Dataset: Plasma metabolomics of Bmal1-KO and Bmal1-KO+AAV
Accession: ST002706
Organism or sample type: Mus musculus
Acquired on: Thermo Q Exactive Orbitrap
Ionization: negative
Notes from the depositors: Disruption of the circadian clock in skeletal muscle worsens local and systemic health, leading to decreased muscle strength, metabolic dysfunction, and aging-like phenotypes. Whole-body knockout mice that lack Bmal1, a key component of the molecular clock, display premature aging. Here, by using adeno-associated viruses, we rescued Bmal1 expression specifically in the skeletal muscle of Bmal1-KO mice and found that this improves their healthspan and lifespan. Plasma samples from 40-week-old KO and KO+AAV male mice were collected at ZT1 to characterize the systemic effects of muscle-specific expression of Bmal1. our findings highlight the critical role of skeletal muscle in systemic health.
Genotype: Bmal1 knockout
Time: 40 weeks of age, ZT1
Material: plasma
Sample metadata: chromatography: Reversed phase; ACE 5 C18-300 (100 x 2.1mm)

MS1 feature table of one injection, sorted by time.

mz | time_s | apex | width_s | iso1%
270.096 | 428 | 9.1e4 | 3 | 10
295.130 | 430 | 6.2e5 | 3 | 16
233.012 | 430 | 4.9e5 | 3 | 8
167.032 | 430 | 1.6e5 | 3 | 7
233.103 | 430 | 1.6e5 | 2 | 11
279.995 | 431 | 2.8e5 | 3 | 11
174.023 | 431 | 8.6e4 | 3 | 14
329.087 | 431 | 1.7e5 | 2 | 14
150.983 | 431 | 1.2e5 | 85 | -
308.081 | 432 | 1.4e5 | 3 | 13
391.122 | 432 | 1.5e5 | 2 | 16
401.108 | 432 | 2.5e5 | 3 | 19
231.087 | 432 | 1.5e5 | 3 | 10
156.030 | 433 | 1.6e5 | 3 | 8
302.135 | 434 | 9.0e4 | 3 | 15
184.061 | 434 | 1.7e5 | 2 | 9
226.070 | 434 | 1.4e5 | 3 | 10
227.103 | 434 | 1.1e5 | 3 | -
169.014 | 434 | 1.1e5 | 3 | 8
274.093 | 434 | 3.2e5 | 2 | 12
261.007 | 435 | 3.0e5 | 3 | 9
233.012 | 435 | 2.6e5 | 3 | 8
93.033 | 435 | 2.5e5 | 1 | -
354.119 | 435 | 1.9e5 | 2 | 20
88.004 | 435 | 1.3e5 | 29 | -
313.092 | 436 | 2.7e5 | 2 | -
359.098 | 436 | 1.8e5 | 2 | 18
96.969 | 436 | 9.4e4 | 2 | -
232.976 | 436 | 2.4e5 | 3 | 9
88.988 | 436 | 3.1e5 | 19 | -
79.956 | 437 | 2.9e5 | 2 | -
281.111 | 437 | 1.4e5 | 2 | 12
302.949 | 437 | 2.1e5 | 4 | -
384.946 | 437 | 1.2e5 | 4 | -
308.117 | 437 | 9.9e4 | 2 | -
230.949 | 437 | 2.6e5 | 5 | 9
392.048 | 437 | 2.5e5 | 3 | 19
346.989 | 437 | 1.0e5 | 3 | 25
229.155 | 437 | 8.8e4 | 2 | -
252.948 | 437 | 1.3e5 | 3 | -
